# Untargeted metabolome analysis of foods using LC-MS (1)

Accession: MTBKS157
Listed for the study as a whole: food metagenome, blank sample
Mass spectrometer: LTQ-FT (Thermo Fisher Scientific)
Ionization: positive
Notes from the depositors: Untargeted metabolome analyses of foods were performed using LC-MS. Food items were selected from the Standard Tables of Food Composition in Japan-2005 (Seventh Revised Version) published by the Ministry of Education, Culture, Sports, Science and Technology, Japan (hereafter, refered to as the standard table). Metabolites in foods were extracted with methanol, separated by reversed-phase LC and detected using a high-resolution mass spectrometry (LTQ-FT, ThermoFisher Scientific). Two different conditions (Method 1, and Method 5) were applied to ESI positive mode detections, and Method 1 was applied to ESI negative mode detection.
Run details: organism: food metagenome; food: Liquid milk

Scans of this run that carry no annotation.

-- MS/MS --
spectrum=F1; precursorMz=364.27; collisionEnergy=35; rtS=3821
Mass,Int.
347.0783,100
329.8971,43
164.9413,38
289.1914,32
155.0279,22
252.0646,19
149.0099,18
203.1689,17
145.0246,17
185.0141,11

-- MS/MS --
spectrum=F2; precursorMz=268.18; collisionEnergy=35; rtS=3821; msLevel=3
Mass,Int.
212.1328,100
252.2153,5

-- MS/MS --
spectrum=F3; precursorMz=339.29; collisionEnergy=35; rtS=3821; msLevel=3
Mass,Int.
321.2760,100
311.4523,12
245.3087,8
199.0687,7
189.2325,5
203.6778,4
285.1069,3

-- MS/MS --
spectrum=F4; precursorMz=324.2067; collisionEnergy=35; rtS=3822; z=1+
Mass,Int.
268.1385,100

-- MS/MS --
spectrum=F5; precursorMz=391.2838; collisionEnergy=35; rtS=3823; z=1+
Mass,Int.
374.2311,100
361.1765,51
280.0545,35
148.9832,32
158.8224,18
375.1564,18
150.0006,15
261.2597,11
268.1464,11
278.9063,9

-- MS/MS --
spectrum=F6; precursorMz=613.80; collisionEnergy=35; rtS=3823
Mass,Int.
583.2543,100
557.4150,33
441.2480,17
251.9545,15
541.1158,9
349.8430,8
493.2754,7
206.1027,6

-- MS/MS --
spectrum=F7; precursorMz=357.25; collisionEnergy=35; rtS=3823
Mass,Int.
339.2686,100
321.1910,9

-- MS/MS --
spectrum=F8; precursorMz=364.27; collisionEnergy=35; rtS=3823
Mass,Int.
305.0329,100
347.2651,68
328.2173,48
203.1033,37
185.1211,37
329.3438,23
152.0063,21
151.0427,17
315.2028,15
309.9989,11

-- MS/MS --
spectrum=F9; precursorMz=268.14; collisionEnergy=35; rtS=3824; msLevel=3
Mass,Int.
212.0731,100
252.2186,7

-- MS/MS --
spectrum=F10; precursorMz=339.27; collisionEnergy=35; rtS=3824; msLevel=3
Mass,Int.
321.3169,100
163.1365,11
245.1613,6
241.3225,6
281.3686,5
297.3262,4
296.1791,4
247.3868,4
149.2531,4
120.9415,3

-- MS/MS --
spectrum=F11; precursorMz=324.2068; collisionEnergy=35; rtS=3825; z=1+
Mass,Int.
268.1559,100

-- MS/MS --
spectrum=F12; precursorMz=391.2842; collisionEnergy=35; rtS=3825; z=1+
Mass,Int.
149.0269,100
375.2911,94
167.1056,69
172.9243,59
343.0057,49
374.2151,47
279.0878,40
160.9309,36
235.7537,27
329.2505,23

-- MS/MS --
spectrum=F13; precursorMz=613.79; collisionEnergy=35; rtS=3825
Mass,Int.
493.4001,100

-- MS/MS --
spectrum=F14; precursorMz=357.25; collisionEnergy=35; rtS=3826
Mass,Int.
339.2689,100
178.8651,6
199.1402,6
310.9094,6
177.0102,5
263.1049,5
208.2084,3
125.0670,3

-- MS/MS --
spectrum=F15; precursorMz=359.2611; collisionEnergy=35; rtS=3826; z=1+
Mass,Int.
325.1961,100
276.3234,41
289.1761,36
185.0360,35
324.0799,31
219.0430,28
283.1308,24
271.1031,22
265.1461,18
207.2607,14

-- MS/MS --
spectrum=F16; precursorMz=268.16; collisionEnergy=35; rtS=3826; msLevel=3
Mass,Int.
212.0995,100
252.1714,7

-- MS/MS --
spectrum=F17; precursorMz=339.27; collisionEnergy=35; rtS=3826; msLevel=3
Mass,Int.
321.2651,100
303.2924,8
245.2618,6
241.3177,5
185.1051,4
293.2012,3
319.5507,3

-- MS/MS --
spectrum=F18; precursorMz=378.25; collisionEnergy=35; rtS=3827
Mass,Int.
361.1477,100
342.9106,89
337.0918,64
360.2892,62
289.0678,41
306.1903,21
359.1871,20
187.0997,19
161.2031,19
329.3551,18

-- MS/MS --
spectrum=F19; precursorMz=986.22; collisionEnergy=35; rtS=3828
Mass,Int.
965.5000,100
937.8312,33
856.1075,31
682.8743,19
726.2539,19
742.3076,18
821.4716,18
610.4415,13
668.2184,11
938.8098,10

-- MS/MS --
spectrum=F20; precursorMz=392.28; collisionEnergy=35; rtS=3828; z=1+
Mass,Int.
279.9801,100
149.0954,83
374.4608,51
279.0801,38
166.9418,31
343.1292,27
207.2552,23
306.0111,23
375.1998,22
155.1854,22

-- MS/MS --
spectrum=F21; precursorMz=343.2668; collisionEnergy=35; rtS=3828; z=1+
Mass,Int.
325.2439,100
307.2398,4
326.2556,4

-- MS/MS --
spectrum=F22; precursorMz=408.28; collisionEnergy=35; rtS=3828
Mass,Int.
391.2984,100
362.3507,40
252.8892,31
390.1487,23
341.0798,18
305.0584,15
301.2201,8
169.0723,6

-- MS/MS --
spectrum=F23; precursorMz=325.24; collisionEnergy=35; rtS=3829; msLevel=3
Mass,Int.
307.3449,100
213.2935,60
247.3658,46
187.0066,41
160.9597,25
96.8213,22
121.0803,22
162.9802,20
171.2301,10
146.7911,10

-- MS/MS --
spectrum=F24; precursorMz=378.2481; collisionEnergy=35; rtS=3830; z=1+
Mass,Int.
360.3098,100
361.2118,83
343.0584,36
169.1374,27
188.1597,23
289.0304,22
216.9738,20
240.7921,19
135.1689,19
365.1443,17

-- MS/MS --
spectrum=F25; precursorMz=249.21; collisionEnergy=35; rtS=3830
Mass,Int.
172.9526,100
114.8401,28
116.9110,14
230.9828,11
174.8671,6
161.1463,4
221.1870,4
203.1908,3

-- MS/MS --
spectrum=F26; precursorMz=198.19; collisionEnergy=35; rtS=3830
Mass,Int.
97.0174,100
80.9817,70
82.9719,48
114.1243,47
121.0069,44
179.9408,42
125.0674,41
95.0202,36
127.9836,35
135.0980,33

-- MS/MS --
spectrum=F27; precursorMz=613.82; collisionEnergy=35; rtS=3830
Mass,Int.
296.1681,100
579.2346,13

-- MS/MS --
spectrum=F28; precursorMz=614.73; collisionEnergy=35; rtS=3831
Mass,Int.
584.8398,100
604.9670,99
164.0985,50
190.8550,48
558.1697,46
597.4697,43
478.6521,32
551.8904,30
554.3853,26
526.1932,25

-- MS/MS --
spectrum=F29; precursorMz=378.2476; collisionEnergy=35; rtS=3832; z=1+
Mass,Int.
361.1257,100
342.7755,73
359.9359,69
328.8714,58
165.1133,32
368.7145,26
254.9740,26
149.1916,25
183.2095,22
178.7798,18

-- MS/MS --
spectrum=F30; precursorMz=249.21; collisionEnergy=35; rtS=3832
Mass,Int.
172.8976,100
114.8372,30
231.1561,18
174.9650,11
189.2137,5
218.7630,4
221.1202,4
191.0914,4

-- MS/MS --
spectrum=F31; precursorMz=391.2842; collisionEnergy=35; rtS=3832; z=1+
Mass,Int.
279.9827,100
357.0473,84
279.0178,61
150.0177,58
167.8187,50
208.9807,49
261.0265,46
148.9168,38
239.1805,33
365.3465,33

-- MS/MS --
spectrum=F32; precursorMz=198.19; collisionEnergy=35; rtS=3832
Mass,Int.
96.9934,100
82.9828,70
121.0322,67
106.9934,47
128.0123,39
180.0099,38
92.9222,36
100.0021,34
110.9962,34
157.0156,28

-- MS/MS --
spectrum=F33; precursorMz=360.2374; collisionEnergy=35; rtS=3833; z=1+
Mass,Int.
342.3756,100
324.7554,68
289.1475,48
343.1522,32
311.0554,31
235.2336,21
250.8863,19
307.0793,18
271.2774,17
297.0468,14

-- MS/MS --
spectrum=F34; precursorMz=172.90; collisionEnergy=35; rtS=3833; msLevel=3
Mass,Int.
116.8779,100
59.0190,37
114.9561,10

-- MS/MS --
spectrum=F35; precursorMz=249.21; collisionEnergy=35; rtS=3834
Mass,Int.
173.0206,100
114.8801,39
116.9874,20
231.0592,13
174.9387,10
192.9196,7
188.8594,6
191.2124,6
203.1776,4
177.1632,4

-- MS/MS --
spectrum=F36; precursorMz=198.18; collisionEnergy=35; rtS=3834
Mass,Int.
82.9088,100
121.0501,84
106.9613,61
180.1497,60
80.9324,52
96.9085,47
163.0744,39
94.9338,36
110.9831,36
113.8902,28

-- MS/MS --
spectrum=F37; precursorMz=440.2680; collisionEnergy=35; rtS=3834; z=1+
Mass,Int.
353.2601,100
405.1280,94
423.3029,69
421.7515,56
398.9895,39
349.1444,34
383.4030,31
171.1824,30
394.1649,29
224.0509,28

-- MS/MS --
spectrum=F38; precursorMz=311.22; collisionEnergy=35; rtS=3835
Mass,Int.
293.1224,100
275.2858,16
239.1402,7
169.1535,6
187.1146,5
208.0328,5
235.0222,4
269.7106,3
222.9566,3
195.1042,3

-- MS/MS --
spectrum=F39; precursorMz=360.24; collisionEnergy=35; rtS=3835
Mass,Int.
342.1462,100
325.1867,31
311.2873,27
237.0690,25
329.2094,24
342.8940,19
289.2936,19
211.2290,19
193.2444,17
207.0032,17

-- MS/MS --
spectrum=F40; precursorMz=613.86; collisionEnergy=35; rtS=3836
Mass,Int.
522.9332,100
596.6014,98
415.3287,83
533.3924,74
436.9647,62
595.1575,62
577.5895,55
469.4319,53
403.2139,48
466.2487,43

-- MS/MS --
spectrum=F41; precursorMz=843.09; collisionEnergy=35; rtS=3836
Mass,Int.
662.6108,100

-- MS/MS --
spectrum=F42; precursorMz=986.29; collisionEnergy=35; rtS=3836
Mass,Int.
955.9087,100
868.1813,87
673.0126,55
971.0262,41
683.5728,34
577.0518,30
792.1017,30
862.0471,28
742.4879,21
957.5575,19

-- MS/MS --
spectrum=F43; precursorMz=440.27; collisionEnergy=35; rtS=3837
Mass,Int.
421.1674,100
423.1865,88
401.4120,70
366.6924,66
422.0952,62
391.2483,58
291.7838,52
257.2078,49
387.0489,37
298.0685,35

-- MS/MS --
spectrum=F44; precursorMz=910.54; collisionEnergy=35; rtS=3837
Mass,Int.
819.5462,100
895.8217,62
760.0350,61
820.8270,16
905.3277,15
671.9664,13

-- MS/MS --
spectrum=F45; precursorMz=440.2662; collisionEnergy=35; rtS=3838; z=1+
Mass,Int.
422.4290,100
161.1764,31
419.2979,26
129.1327,26
396.8193,25
398.8955,23
185.0949,22
404.3262,22
421.7832,21
295.3303,20

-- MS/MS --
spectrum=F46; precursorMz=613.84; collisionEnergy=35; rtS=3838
Mass,Int.
515.1851,100
524.9997,67
595.9714,60
457.2267,60
566.9941,54
397.1373,49
490.1918,44
500.2409,43
553.2151,27
224.8569,26

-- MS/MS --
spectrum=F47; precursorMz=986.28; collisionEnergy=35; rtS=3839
Mass,Int.
965.5985,100
870.4397,90
929.9769,60
742.6186,43
920.3936,34
956.6050,34
548.0587,32
971.6033,29
760.4742,27
865.7582,23

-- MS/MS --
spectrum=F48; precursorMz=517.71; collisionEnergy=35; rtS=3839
Mass,Int.
498.9891,100
468.0912,57
500.0425,54
501.3067,50
388.1708,35
472.0715,34
414.4827,31
405.3269,20
319.0964,14
482.8600,13

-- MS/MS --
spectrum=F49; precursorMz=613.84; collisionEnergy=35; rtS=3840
Mass,Int.
444.4543,100
595.4532,73
301.1372,61
596.4066,55
568.2144,44
340.0344,43
597.2189,31
433.4543,10

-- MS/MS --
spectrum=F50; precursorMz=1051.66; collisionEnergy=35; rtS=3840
Mass,Int.
1043.3424,100
304.9007,37

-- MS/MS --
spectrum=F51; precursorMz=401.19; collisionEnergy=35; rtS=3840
Mass,Int.
383.3399,100
183.1199,56
364.9328,54
369.1862,28
212.8662,24
253.2201,18
351.2527,16
357.1532,12
180.1678,11
270.1651,10

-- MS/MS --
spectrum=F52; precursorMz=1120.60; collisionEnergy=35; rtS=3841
Mass,Int.
959.9735,100
562.2512,75

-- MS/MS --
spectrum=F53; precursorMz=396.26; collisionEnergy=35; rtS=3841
Mass,Int.
378.2866,100
379.3907,79
361.2006,31
377.6550,25
351.0230,19
355.0288,14
351.7791,10
340.3365,10
312.0854,10
135.1042,9

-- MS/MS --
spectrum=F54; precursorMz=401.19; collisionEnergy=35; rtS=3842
Mass,Int.
383.2750,100
366.9337,48
285.1675,45
352.2701,30
327.0888,30
205.1826,28
349.2713,24
281.1760,17
309.2380,16
295.2397,16

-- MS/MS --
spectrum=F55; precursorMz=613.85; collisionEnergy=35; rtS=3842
Mass,Int.
595.3425,100
576.5358,44
302.3741,39
596.0248,16
489.9536,13

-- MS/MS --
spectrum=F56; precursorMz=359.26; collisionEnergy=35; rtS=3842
Mass,Int.
341.2230,100
323.3091,27
251.2840,15
328.0963,9
350.2398,8
310.1840,5
292.2610,4

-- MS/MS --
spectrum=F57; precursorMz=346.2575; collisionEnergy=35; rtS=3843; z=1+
Mass,Int.
328.3141,100
296.8038,64
185.0305,62
235.1739,50
215.1339,50
293.1005,46
274.9127,37
315.1919,36
329.3161,32
138.9996,23

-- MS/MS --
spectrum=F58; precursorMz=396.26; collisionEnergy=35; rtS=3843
Mass,Int.
378.3428,100
379.3929,30
381.2617,16
322.1391,10
350.9846,9
179.1302,8
350.0374,8
263.9678,7
238.1974,6
310.2655,6

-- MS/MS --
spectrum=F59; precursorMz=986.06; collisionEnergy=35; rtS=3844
Mass,Int.
969.8135,100
882.1761,69
942.8378,51
742.0072,47
647.7485,29
892.1569,27
863.6334,19
338.8383,18
392.3734,18
940.0295,17

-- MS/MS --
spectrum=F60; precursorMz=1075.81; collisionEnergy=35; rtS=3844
Mass,Int.
871.8260,100
880.7876,66
789.9283,33
1008.7959,22
883.2014,21
563.2992,13
1060.4338,12

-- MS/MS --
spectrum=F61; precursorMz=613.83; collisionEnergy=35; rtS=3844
Mass,Int.
428.9819,100
451.0460,43
483.4559,34
584.2094,31
575.1129,31
440.2386,27
455.4993,25
493.1866,15
560.3847,11
221.1100,10

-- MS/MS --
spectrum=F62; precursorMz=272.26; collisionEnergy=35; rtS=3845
Mass,Int.
254.2180,100
255.0412,5

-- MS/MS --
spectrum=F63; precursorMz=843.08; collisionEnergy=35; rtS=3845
Mass,Int.
811.8298,100
746.3166,61
816.0994,40
528.3052,39
771.7742,36
664.0383,36
758.7676,22
668.9771,19
457.4045,16

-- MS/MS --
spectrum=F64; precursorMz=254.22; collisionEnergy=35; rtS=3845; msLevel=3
Mass,Int.
236.3031,100
224.2587,44
121.2074,21
226.1753,11
208.4273,8
121.9277,7
109.0322,6
190.2901,5
95.0080,5
183.1832,4

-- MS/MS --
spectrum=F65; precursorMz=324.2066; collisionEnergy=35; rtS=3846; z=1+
Mass,Int.
268.1566,100

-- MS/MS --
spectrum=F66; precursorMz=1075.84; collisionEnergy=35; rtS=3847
Mass,Int.
1050.3430,100
416.8490,12

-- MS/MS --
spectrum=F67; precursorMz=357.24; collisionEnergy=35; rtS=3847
Mass,Int.
339.2281,100
321.3863,9

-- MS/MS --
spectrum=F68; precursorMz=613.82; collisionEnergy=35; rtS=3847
Mass,Int.
596.3863,100
597.0329,42
541.2902,28
455.5283,27
570.2530,24
290.8235,21
576.7243,15
441.3223,13
595.1947,11

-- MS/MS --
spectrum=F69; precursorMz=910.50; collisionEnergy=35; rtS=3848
Mass,Int.
847.3323,100
896.9000,70
489.1663,55
868.7322,54
888.6377,36
863.9036,18
742.3242,18
871.0515,16
634.4424,10
891.5509,10

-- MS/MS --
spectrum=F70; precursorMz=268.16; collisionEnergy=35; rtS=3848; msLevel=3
Mass,Int.
212.0464,100
252.1551,7

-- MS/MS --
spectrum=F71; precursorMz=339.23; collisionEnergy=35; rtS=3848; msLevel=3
Mass,Int.
321.3607,100
303.2973,5
245.2267,5
147.1059,5
199.0906,3
183.1898,3

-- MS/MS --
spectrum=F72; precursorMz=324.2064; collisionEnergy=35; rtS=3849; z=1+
Mass,Int.
268.1819,100
212.0880,5

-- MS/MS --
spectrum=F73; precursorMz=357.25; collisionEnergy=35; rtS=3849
Mass,Int.
339.2175,100
321.2864,11

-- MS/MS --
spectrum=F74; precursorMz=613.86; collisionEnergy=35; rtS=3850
Mass,Int.
432.9003,100
550.8343,86
384.0858,81
453.3649,45
539.3210,34
415.2003,32
352.8018,29
524.8275,29
580.0278,26
479.9498,18

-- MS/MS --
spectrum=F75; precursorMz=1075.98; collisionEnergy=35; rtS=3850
Mass,Int.
863.7531,100
731.1332,47
685.5129,21
877.8875,17

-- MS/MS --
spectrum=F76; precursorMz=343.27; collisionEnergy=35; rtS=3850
Mass,Int.
325.2100,100
307.2932,4

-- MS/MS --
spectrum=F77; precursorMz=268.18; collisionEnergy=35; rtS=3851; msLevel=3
Mass,Int.
212.1497,100
252.1894,7

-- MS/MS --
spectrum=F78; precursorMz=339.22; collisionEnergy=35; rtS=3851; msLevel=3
Mass,Int.
321.3250,100
285.3076,7
229.0287,5
303.2899,4
180.9304,4
201.1710,4
241.0169,4
132.9604,3
227.3427,3
135.0554,3

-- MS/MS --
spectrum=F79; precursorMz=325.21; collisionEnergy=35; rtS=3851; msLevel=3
Mass,Int.
307.3549,100
247.3178,25
251.2907,13
185.2422,10
95.0262,6
122.6443,6
211.2591,5
167.1283,5
165.1068,5
149.1567,4

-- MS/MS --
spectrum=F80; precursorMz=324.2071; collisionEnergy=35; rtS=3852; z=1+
Mass,Int.
268.1310,100

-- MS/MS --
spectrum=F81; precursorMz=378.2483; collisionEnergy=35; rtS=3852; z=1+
Mass,Int.
361.0828,100
360.0671,96
342.9224,92
329.0830,32
199.0805,26
289.0457,25
178.9761,22
235.0225,20
133.1180,20
151.1000,19

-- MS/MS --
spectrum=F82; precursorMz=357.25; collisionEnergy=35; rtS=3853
Mass,Int.
339.3152,100
283.2521,4
321.1798,4

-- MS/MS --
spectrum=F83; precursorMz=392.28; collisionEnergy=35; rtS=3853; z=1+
Mass,Int.
148.9010,100
150.1327,40
168.0029,36
374.4300,24
357.2672,19
343.1285,19
375.1218,17
123.0761,17
187.2326,14
201.2393,14

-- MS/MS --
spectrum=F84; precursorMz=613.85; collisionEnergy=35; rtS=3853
Mass,Int.
595.1290,100
512.1015,71
271.0467,67
540.9582,62
432.8575,55
542.1364,52
528.1614,49
588.9633,48
560.1788,37
325.3665,32

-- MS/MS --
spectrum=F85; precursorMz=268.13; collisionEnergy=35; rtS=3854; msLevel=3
Mass,Int.
212.1129,100
252.2068,6

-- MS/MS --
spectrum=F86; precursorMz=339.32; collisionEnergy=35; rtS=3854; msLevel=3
Mass,Int.
321.3112,100
146.8935,7
174.9721,5
135.3127,4
158.9806,4
279.2417,3
297.2549,3

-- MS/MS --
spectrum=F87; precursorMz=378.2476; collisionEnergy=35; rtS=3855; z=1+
Mass,Int.
361.0562,100
359.9034,40
180.8019,23
343.3549,17
145.0937,17
197.0048,17
307.1812,16
347.1974,15
176.9997,13
335.3619,13

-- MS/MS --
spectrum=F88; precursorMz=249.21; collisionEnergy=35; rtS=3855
Mass,Int.
172.9767,100
174.8029,5
193.2023,4
116.9818,4
100.1121,3

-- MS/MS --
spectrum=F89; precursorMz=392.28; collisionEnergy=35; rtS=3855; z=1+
Mass,Int.
279.9000,100
149.0215,91
167.1584,45
343.1743,42
150.0138,42
260.7631,38
182.9574,36
261.8946,31
374.2623,29
167.9320,22

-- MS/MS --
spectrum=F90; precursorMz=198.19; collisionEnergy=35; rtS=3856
Mass,Int.
97.0374,100
107.0160,71
180.0558,65
100.0357,52
94.9911,46
135.0909,43
114.0094,33
121.0202,32
163.0038,32
81.0399,30

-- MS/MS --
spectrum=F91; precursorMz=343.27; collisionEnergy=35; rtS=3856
Mass,Int.
325.2571,100
307.1823,5

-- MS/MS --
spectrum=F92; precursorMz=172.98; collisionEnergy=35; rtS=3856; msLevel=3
Mass,Int.
116.8990,100
102.2541,10

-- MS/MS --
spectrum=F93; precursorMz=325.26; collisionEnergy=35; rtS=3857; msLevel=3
Mass,Int.
307.3935,100
247.1727,28
211.0483,17
156.8153,17
183.0833,15
155.1195,14
171.0086,12
151.2213,10
227.2297,9
94.9826,8

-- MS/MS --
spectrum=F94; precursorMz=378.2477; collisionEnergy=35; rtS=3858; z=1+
Mass,Int.
360.2911,100
289.0637,56
361.2383,51
342.9294,51
329.1503,34
151.0049,30
313.2265,29
272.6948,27
144.8930,26
169.2107,23

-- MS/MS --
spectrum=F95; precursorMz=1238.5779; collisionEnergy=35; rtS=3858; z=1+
Mass,Int.
1220.6366,100
624.1888,79
931.5642,73
1052.0613,67
741.4688,43
895.4388,43
759.0113,33
1145.4276,28
1221.6973,28
597.1973,27

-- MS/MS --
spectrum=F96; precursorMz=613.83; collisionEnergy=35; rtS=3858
Mass,Int.
595.1423,100
531.3887,50
280.9261,40
425.2324,24
519.9394,14

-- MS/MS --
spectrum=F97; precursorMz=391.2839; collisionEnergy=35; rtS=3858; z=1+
Mass,Int.
149.0626,100
280.1313,71
149.9886,51
375.2030,50
374.2605,44
342.9660,38
167.0428,25
357.1288,20
260.1342,18
264.9290,18

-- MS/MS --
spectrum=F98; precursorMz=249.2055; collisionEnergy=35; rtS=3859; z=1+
Mass,Int.
172.9338,100
230.9605,34
115.1042,14
116.8518,12
172.2013,12
203.1559,7
192.9495,5
221.2189,4

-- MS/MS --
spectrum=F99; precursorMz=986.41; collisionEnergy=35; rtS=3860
Mass,Int.
959.1709,100
965.6818,92
941.1989,49
953.1292,44
963.7678,42
951.0305,38
879.6827,34
966.7920,33
969.3547,21
726.2170,19

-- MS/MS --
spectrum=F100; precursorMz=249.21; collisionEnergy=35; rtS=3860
Mass,Int.
172.8988,100
230.8817,20
174.9791,11
116.8939,9
172.2162,8
111.1418,5
213.2199,3

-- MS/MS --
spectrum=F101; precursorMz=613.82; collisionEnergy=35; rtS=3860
Mass,Int.
567.9998,100
539.9742,69
551.9512,44
277.0056,30

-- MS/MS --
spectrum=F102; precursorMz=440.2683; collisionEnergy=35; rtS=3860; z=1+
Mass,Int.
422.4636,100
400.6935,19
398.9077,15
270.1919,12
157.0299,11
135.9251,8

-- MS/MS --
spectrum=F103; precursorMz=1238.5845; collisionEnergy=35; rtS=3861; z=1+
Mass,Int.
1220.8033,100
695.3388,66
624.2513,47
1218.1135,34
1219.0662,25
914.2729,24
931.6775,24
1146.7458,22
579.3620,18
553.1805,14

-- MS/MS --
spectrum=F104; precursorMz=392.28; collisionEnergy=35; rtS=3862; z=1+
Mass,Int.
343.1204,100
374.3766,75
148.8477,72
149.9855,49
279.0589,48
260.8085,33
375.1643,33
168.0946,32
357.9981,29
351.3795,27

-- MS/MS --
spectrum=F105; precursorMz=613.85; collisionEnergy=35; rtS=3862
Mass,Int.
595.0554,100
507.4504,97
573.1250,92
597.4962,65
586.5069,50
338.3093,45
494.9828,44
585.8493,42
485.2176,37
466.6578,36

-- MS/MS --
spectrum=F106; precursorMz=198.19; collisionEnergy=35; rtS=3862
Mass,Int.
82.9498,100
106.9073,94
120.9485,89
128.1603,88
110.9766,77
68.9770,71
92.9203,71
99.9850,68
95.0910,67
156.1965,65

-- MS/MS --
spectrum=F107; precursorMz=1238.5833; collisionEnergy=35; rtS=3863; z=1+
Mass,Int.
931.4489,100
723.0579,70
452.2691,66
606.8610,61
624.6835,51
1220.1373,48
913.3729,46
597.5083,39
877.3263,25
1126.5364,20

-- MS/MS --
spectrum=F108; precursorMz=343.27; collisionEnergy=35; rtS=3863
Mass,Int.
325.2273,100
326.3127,4

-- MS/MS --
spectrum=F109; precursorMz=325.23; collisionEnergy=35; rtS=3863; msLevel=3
Mass,Int.
307.3061,100
247.2548,36
211.1110,19
166.8889,14
137.0161,13
251.3532,12
169.0849,12
154.7560,11
225.2992,10
279.2849,8

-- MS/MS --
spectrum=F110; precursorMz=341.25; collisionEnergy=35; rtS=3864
Mass,Int.
323.3143,100
299.3381,5
247.2087,5
211.0358,4
281.3309,3
193.0041,3
295.2617,3

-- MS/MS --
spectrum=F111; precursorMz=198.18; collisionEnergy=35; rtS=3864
Mass,Int.
96.8871,100
83.0031,94
120.9798,89
93.0344,72
107.0719,68
180.0851,60
94.9849,57
80.9854,54
128.0905,51
68.8924,46

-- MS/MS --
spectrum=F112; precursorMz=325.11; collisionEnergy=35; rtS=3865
Mass,Int.
268.1594,100
269.2331,44
307.3099,10
289.0228,5

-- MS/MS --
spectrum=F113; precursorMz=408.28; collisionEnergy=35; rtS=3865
Mass,Int.
390.3614,100
323.1966,30
314.8560,28
359.2125,26
354.9542,17
189.0097,15
366.9033,14
337.7527,13
372.8181,12
174.9220,11

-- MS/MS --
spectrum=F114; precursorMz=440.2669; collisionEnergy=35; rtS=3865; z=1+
Mass,Int.
422.2801,100
170.0974,54
353.3857,46
160.1629,29
389.0806,24
255.0056,19
212.8975,19
403.7997,17
423.1242,16
299.3450,13

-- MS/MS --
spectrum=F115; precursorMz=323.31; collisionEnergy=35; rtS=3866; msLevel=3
Mass,Int.
305.3199,100
303.2811,80
195.1319,46
247.6118,41
156.9203,35
249.3364,35
252.6072,34
135.1921,32
229.1785,30
245.1624,25

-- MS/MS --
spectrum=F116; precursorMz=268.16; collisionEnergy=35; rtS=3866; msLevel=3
Mass,Int.
212.0969,100
252.1401,6

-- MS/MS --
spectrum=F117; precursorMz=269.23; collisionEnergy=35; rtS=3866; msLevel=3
Mass,Int.
213.0722,100
212.1010,27
253.2706,8

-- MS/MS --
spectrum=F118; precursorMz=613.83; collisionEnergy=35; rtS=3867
Mass,Int.
542.8441,100
566.2376,95
595.5463,93
321.2668,83
225.2175,65
569.8925,31
